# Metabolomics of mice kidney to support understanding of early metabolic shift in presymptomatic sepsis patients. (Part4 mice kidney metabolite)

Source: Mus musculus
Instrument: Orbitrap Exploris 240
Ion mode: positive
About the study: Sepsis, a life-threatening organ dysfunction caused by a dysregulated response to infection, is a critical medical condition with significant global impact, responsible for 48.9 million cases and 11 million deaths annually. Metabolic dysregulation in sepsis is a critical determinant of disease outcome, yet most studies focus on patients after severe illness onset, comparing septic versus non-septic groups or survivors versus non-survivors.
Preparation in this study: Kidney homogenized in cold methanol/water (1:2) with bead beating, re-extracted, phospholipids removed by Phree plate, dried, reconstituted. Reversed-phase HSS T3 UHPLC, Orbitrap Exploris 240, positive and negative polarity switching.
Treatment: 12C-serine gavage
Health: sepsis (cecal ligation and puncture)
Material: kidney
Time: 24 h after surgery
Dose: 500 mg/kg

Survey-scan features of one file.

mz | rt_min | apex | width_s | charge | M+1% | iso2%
709.486 | 9.25 | 1.5e6 | 9 | - | - | -
747.878 | 9.25 | 1.4e6 | 5 | - | - | -
886.479 | 9.25 | 1.3e6 | 7 | - | - | -
945.377 | 9.25 | 1.3e6 | 4 | - | - | -
835.509 | 9.25 | 1.1e6 | 8 | - | - | -
710.535 | 9.25 | 1.1e6 | 5 | - | - | -
749.401 | 9.25 | 1.1e6 | 3 | - | - | -
945.443 | 9.25 | 9.3e5 | 10 | - | - | -
749.505 | 9.25 | 9.1e5 | 5 | - | - | -
833.981 | 9.25 | 7.9e5 | 9 | - | - | -
887.852 | 9.25 | 7.6e5 | 5 | - | - | -
749.243 | 9.25 | 7.2e5 | 8 | - | - | -
945.644 | 9.25 | 6.6e5 | 12 | - | - | -
711.981 | 9.25 | 6.6e5 | 7 | - | - | -
886.041 | 9.25 | 6.2e5 | 5 | - | - | -
789.372 | 9.25 | 6.1e5 | 12 | 1 | 59 | -
787.147 | 9.25 | 5.2e5 | 7 | - | - | -
746.986 | 9.25 | 4.9e5 | 7 | - | - | -
710.635 | 9.25 | 4.3e5 | 7 | - | - | -
790.592 | 9.25 | 4.1e5 | 8 | 3 | 158 | -
748.035 | 9.25 | 4.0e5 | 5 | - | - | -
946.710 | 9.25 | 3.4e5 | 7 | - | - | -
709.185 | 9.26 | 1.9e6 | 9 | 1 | 14 | -
886.417 | 9.26 | 1.8e6 | 3 | - | - | -
834.098 | 9.26 | 1.3e6 | 12 | - | - | -
394.280 | 9.26 | 1.3e6 | 5 | - | - | -
886.166 | 9.26 | 1.2e6 | 7 | - | - | -
746.352 | 9.26 | 1.2e6 | 11 | - | - | -
487.232 | 9.26 | 1.2e6 | 4 | - | - | -
465.249 | 9.26 | 1.1e6 | 4 | - | - | -
789.148 | 9.26 | 9.5e5 | 9 | - | - | -
745.668 | 9.26 | 9.2e5 | 7 | - | - | -
747.825 | 9.26 | 8.7e5 | 7 | 1 | 67 | -
746.878 | 9.26 | 8.0e5 | 6 | - | - | -
886.604 | 9.26 | 7.5e5 | 5 | - | - | -
749.716 | 9.26 | 7.4e5 | 5 | - | - | -
363.311 | 9.26 | 7.2e5 | 3 | - | - | -
675.748 | 9.26 | 6.8e5 | 4 | - | - | -
747.930 | 9.26 | 6.4e5 | 10 | - | - | -
746.247 | 9.26 | 6.4e5 | 4 | - | - | -
747.983 | 9.26 | 5.9e5 | 3 | - | - | -
675.367 | 9.26 | 5.6e5 | 9 | 3 | 113 | -
787.042 | 9.26 | 5.5e5 | 7 | - | - | -
748.930 | 9.26 | 5.1e5 | 5 | - | - | -
790.481 | 9.26 | 5.0e5 | 8 | - | - | -
791.146 | 9.26 | 4.8e5 | 9 | - | - | -
749.188 | 9.26 | 4.8e5 | 5 | - | - | -
889.724 | 9.26 | 4.6e5 | 13 | - | - | -
318.245 | 9.26 | 4.6e5 | 3 | - | - | -
793.418 | 9.26 | 4.4e5 | 8 | - | - | -
836.802 | 9.26 | 4.3e5 | 9 | - | - | -
886.729 | 9.26 | 4.2e5 | 11 | - | - | -
836.863 | 9.26 | 4.1e5 | 12 | - | - | -
710.685 | 9.26 | 4.1e5 | 7 | - | - | -
788.478 | 9.26 | 3.9e5 | 5 | - | - | -
415.210 | 9.26 | 3.7e5 | 6 | - | - | -
637.469 | 9.26 | 3.5e5 | 9 | - | - | -
834.687 | 9.26 | 3.4e5 | 12 | - | - | -
887.977 | 9.26 | 3.2e5 | 7 | - | - | -
838.504 | 9.26 | 3.2e5 | 10 | - | - | -
714.330 | 9.26 | 2.6e5 | 7 | - | - | -
709.436 | 9.27 | 1.8e6 | 9 | - | - | -
787.816 | 9.27 | 1.8e6 | 10 | 2 | 64 | -
359.243 | 9.27 | 1.8e6 | 5 | 1 | 23 | -
746.405 | 9.27 | 1.8e6 | 9 | - | - | -
834.157 | 9.27 | 1.7e6 | 9 | - | - | -
746.774 | 9.27 | 1.6e6 | 9 | 1 | 70 | -
886.228 | 9.27 | 1.5e6 | 6 | - | - | -
788.260 | 9.27 | 1.4e6 | 9 | - | - | -
292.248 | 9.27 | 1.3e6 | 3 | - | - | -
886.542 | 9.27 | 1.3e6 | 6 | - | - | -
887.605 | 9.27 | 1.3e6 | 6 | - | - | -
945.310 | 9.27 | 1.2e6 | 3 | - | - | -
675.558 | 9.27 | 1.2e6 | 4 | - | - | -
790.978 | 9.27 | 9.9e5 | 5 | - | - | -
789.039 | 9.27 | 9.8e5 | 5 | - | - | -
749.453 | 9.27 | 8.9e5 | 7 | - | - | -
789.315 | 9.27 | 8.0e5 | 11 | - | - | -
887.788 | 9.27 | 7.8e5 | 3 | - | - | -
710.236 | 9.27 | 6.5e5 | 7 | - | - | -
835.685 | 9.27 | 6.5e5 | 7 | - | - | -
310.238 | 9.27 | 5.9e5 | 3 | - | - | -
751.768 | 9.27 | 5.2e5 | 7 | - | - | -
675.272 | 9.27 | 5.1e5 | 5 | - | - | -
109.101 | 9.27 | 5.0e5 | 5 | - | - | -
748.980 | 9.27 | 4.8e5 | 7 | - | - | -
837.564 | 9.27 | 4.6e5 | 8 | - | - | -
833.157 | 9.27 | 4.0e5 | 4 | - | - | -
503.206 | 9.27 | 4.0e5 | 3 | - | - | -
95.085 | 9.27 | 4.0e5 | 5 | - | - | -
791.202 | 9.27 | 3.8e5 | 12 | - | - | -
837.099 | 9.27 | 3.7e5 | 5 | - | - | -
837.505 | 9.27 | 3.6e5 | 7 | - | - | -
323.200 | 9.27 | 3.3e5 | 3 | - | - | -
946.910 | 9.27 | 3.2e5 | 3 | - | - | -
945.710 | 9.27 | 2.9e5 | 16 | - | - | -
886.291 | 9.29 | 1.3e6 | 9 | - | - | -
834.511 | 9.29 | 1.2e6 | 7 | - | - | -
834.039 | 9.29 | 9.9e5 | 6 | - | - | -
746.299 | 9.29 | 8.4e5 | 9 | - | - | -
